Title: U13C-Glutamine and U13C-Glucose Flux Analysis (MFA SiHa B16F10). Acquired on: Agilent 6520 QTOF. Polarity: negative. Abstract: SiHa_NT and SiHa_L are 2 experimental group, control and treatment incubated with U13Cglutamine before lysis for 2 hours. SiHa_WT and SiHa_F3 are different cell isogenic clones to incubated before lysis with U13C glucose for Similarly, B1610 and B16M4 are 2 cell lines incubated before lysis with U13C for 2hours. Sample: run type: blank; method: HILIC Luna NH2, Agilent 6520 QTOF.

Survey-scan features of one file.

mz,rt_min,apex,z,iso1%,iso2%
334.148,25.83,9.2e2,-,-,-
708.780,25.85,1.4e3,-,-,-
318.151,25.85,1.2e3,-,-,-
235.925,25.85,1.1e3,-,-,-
561.824,25.87,2.0e3,-,-,-
736.770,25.87,1.3e3,-,-,-
664.788,25.87,1.3e3,-,-,-
332.886,25.88,1.8e3,-,-,-
362.902,25.88,1.7e3,-,-,-
452.824,25.88,1.7e3,-,-,-
358.002,25.88,9.6e2,-,-,-
193.058,25.90,2.1e3,-,-,-
362.900,25.90,1.8e3,-,-,-
272.941,25.90,1.0e3,-,-,-
311.060,25.90,1.0e3,-,-,-
728.783,25.90,9.3e2,-,-,-
562.843,25.92,1.8e3,-,-,-
296.886,25.92,1.7e3,-,-,-
613.788,25.92,1.4e3,-,-,-
432.928,25.92,1.1e3,-,-,-
680.795,25.92,1.0e3,-,-,-
291.105,25.92,9.9e2,-,-,-
263.100,25.92,9.9e2,-,-,-
556.800,25.92,9.9e2,-,-,-
880.029,25.92,9.6e2,-,-,-
434.837,25.92,9.5e2,-,-,-
252.926,25.92,9.4e2,-,-,-
168.967,25.93,1.8e3,-,-,-
598.825,25.93,1.5e3,-,-,-
727.793,25.93,1.1e3,-,-,-
314.983,25.93,1.0e3,-,-,-
372.958,25.95,2.0e3,-,-,-
521.849,25.95,1.9e3,-,-,-
313.988,25.95,1.4e3,-,-,-
503.838,25.95,1.2e3,-,-,-
276.974,25.95,1.1e3,-,-,-
215.916,25.95,1.0e3,-,-,-
433.835,25.95,1.0e3,-,-,-
890.735,25.95,9.7e2,1,66,-
276.930,25.97,1.9e3,-,-,-
512.791,25.97,1.2e3,-,-,-
272.885,25.97,1.1e3,-,-,-
503.845,25.98,9.1e2,-,-,-
438.884,26.00,1.3e3,-,-,-
538.946,26.02,1.2e3,-,-,-
435.978,26.02,9.6e2,-,-,-
157.949,26.02,9.3e2,-,-,-
941.719,26.02,9.2e2,-,-,-
538.807,26.03,1.3e3,-,-,-
620.813,26.03,1.0e3,-,-,-
438.963,26.03,1.0e3,-,-,-
263.099,26.03,1.0e3,-,-,-
546.844,26.03,9.8e2,-,-,-
296.889,26.05,1.6e3,-,-,-
356.858,26.05,9.7e2,-,-,-
285.096,26.07,1.9e3,-,-,-
559.811,26.07,1.8e3,-,-,-
516.823,26.07,1.7e3,-,-,-
198.954,26.08,1.7e3,-,-,-
256.960,26.08,1.3e3,-,-,-
483.882,26.08,1.1e3,-,-,-
598.820,26.10,1.7e3,-,-,-
685.787,26.10,1.1e3,-,-,-
350.918,26.12,1.2e3,-,-,-
334.853,26.12,9.6e2,-,-,-
498.851,26.12,9.6e2,-,-,-
820.738,26.12,9.5e2,-,-,-
374.854,26.13,1.9e3,-,-,-
545.845,26.13,1.3e3,-,-,-
443.869,26.13,1.3e3,1,46,-
272.941,26.13,9.1e2,-,-,-
968.712,26.15,1.0e3,-,-,-
330.902,26.15,9.8e2,-,-,-
620.822,26.15,9.7e2,-,-,-
296.884,26.17,1.5e3,-,-,-
256.877,26.17,1.0e3,-,-,-
116.965,26.17,9.5e2,-,-,-
265.004,26.18,1.4e3,-,-,-
675.803,26.18,1.0e3,-,-,-
434.841,26.20,1.0e3,-,-,-
392.853,26.22,1.6e3,-,-,-
556.804,26.22,9.5e2,-,-,-
943.720,26.23,1.1e3,-,-,-
254.909,26.25,1.8e3,-,-,-
562.849,26.25,1.6e3,-,-,-
294.989,26.25,1.3e3,-,-,-
332.887,26.27,1.5e3,-,-,-
175.959,26.27,1.5e3,-,-,-
881.751,26.27,9.8e2,-,-,-
277.119,26.27,9.5e2,-,-,-
459.832,26.28,1.6e3,-,-,-
358.003,26.28,1.1e3,-,-,-
413.053,26.28,9.6e2,-,-,-
576.819,26.30,1.4e3,-,-,-
698.779,26.30,1.3e3,-,-,-
659.791,26.30,1.1e3,-,-,-
138.984,26.30,1.1e3,-,-,-
555.816,26.30,9.9e2,-,-,-
382.904,26.32,1.4e3,-,-,-
444.956,26.32,1.4e3,-,-,-
648.814,26.32,1.2e3,-,-,-
593.780,26.32,1.2e3,-,-,-
727.799,26.32,1.0e3,-,-,-
620.812,26.32,9.9e2,-,-,-
559.811,26.33,1.7e3,-,-,-
276.930,26.35,1.8e3,-,-,-
762.767,26.35,1.8e3,-,-,-
777.775,26.35,1.1e3,-,-,-
297.030,26.35,9.6e2,-,-,-
313.901,26.37,1.7e3,-,-,-
613.783,26.37,1.3e3,-,-,-
498.848,26.37,9.5e2,-,-,-
715.761,26.37,9.3e2,-,-,-
516.826,26.38,1.6e3,-,-,-
881.748,26.38,1.1e3,-,-,-
514.948,26.40,1.6e3,-,-,-
672.754,26.40,1.2e3,-,-,-
522.845,26.40,1.1e3,-,-,-
334.854,26.40,9.4e2,-,-,-
673.787,26.40,9.3e2,-,-,-
551.804,26.42,1.8e3,-,-,-
374.862,26.42,1.5e3,-,-,-
294.987,26.42,1.4e3,-,-,-
432.927,26.42,1.0e3,-,-,-
779.777,26.42,9.9e2,-,-,-
256.874,26.42,9.8e2,-,-,-
291.100,26.42,9.7e2,-,-,-
452.821,26.43,1.6e3,-,-,-
508.815,26.43,1.5e3,-,-,-
286.051,26.43,1.0e3,-,-,-
438.880,26.45,1.5e3,-,-,-
433.836,26.45,1.1e3,-,-,-
361.903,26.45,1.0e3,-,-,-
372.961,26.47,2.0e3,-,-,-
581.811,26.47,1.9e3,-,-,-
208.071,26.47,1.8e3,-,-,-
404.980,26.47,1.6e3,-,-,-
296.888,26.47,1.5e3,-,-,-
620.812,26.47,9.5e2,-,-,-
598.824,26.48,1.5e3,-,-,-
545.849,26.48,1.3e3,-,-,-
311.058,26.48,9.8e2,-,-,-
373.869,26.50,1.9e3,-,-,-
340.898,26.50,1.8e3,-,-,-
514.944,26.50,1.8e3,-,-,-
324.949,26.50,9.3e2,-,-,-
778.776,26.52,1.8e3,-,-,-
735.771,26.52,1.5e3,-,-,-
630.791,26.53,1.9e3,-,-,-
355.858,26.53,1.5e3,-,-,-
437.973,26.53,9.4e2,-,-,-
1047.695,26.53,9.1e2,-,-,-
320.889,26.55,1.7e3,-,-,-
733.775,26.55,1.2e3,-,-,-
422.992,26.57,1.4e3,-,-,-
698.774,26.57,1.2e3,-,-,-
291.106,26.57,9.8e2,-,-,-
708.777,26.58,1.5e3,1,53,-
840.745,26.58,1.1e3,-,-,-
197.907,26.58,9.4e2,-,-,-
168.968,26.60,1.4e3,-,-,-
346.019,26.60,1.2e3,-,-,-
157.948,26.60,1.1e3,-,-,-
581.819,26.62,1.8e3,-,-,-
276.931,26.62,1.8e3,-,-,-
582.814,26.62,1.2e3,-,-,-
96.973,26.62,1.2e3,-,-,-
941.722,26.62,1.0e3,-,-,-
728.788,26.62,9.8e2,-,-,-
839.746,26.63,1.3e3,-,-,-
493.799,26.63,1.1e3,-,-,-
443.873,26.63,1.1e3,-,-,-
717.765,26.63,1.1e3,-,-,-
391.968,26.63,1.0e3,-,-,-
733.767,26.65,1.1e3,-,-,-
422.863,26.67,1.3e3,-,-,-
313.989,26.67,1.3e3,-,-,-
362.902,26.67,1.3e3,-,-,-
177.043,26.68,1.7e3,-,-,-
332.891,26.68,1.4e3,-,-,-
837.747,26.68,1.3e3,-,-,-
736.770,26.68,1.3e3,-,-,-
216.914,26.68,9.4e2,-,-,-
194.935,26.70,1.8e3,-,-,-
276.926,26.70,1.6e3,-,-,-
716.762,26.70,1.6e3,-,-,-
235.924,26.70,1.3e3,-,-,-
698.764,26.70,1.3e3,-,-,-
417.876,26.70,1.2e3,-,-,-
215.915,26.70,1.1e3,-,-,-
561.820,26.72,1.5e3,-,-,-
296.890,26.72,1.5e3,-,-,-
256.961,26.72,1.2e3,-,-,-
392.849,26.72,1.0e3,-,-,-
138.983,26.73,9.4e2,-,-,-
409.198,26.73,9.3e2,-,-,-
193.056,26.75,1.9e3,-,-,-
613.789,26.75,1.6e3,-,-,-
614.786,26.75,1.2e3,-,-,-
812.750,26.75,1.2e3,-,-,-
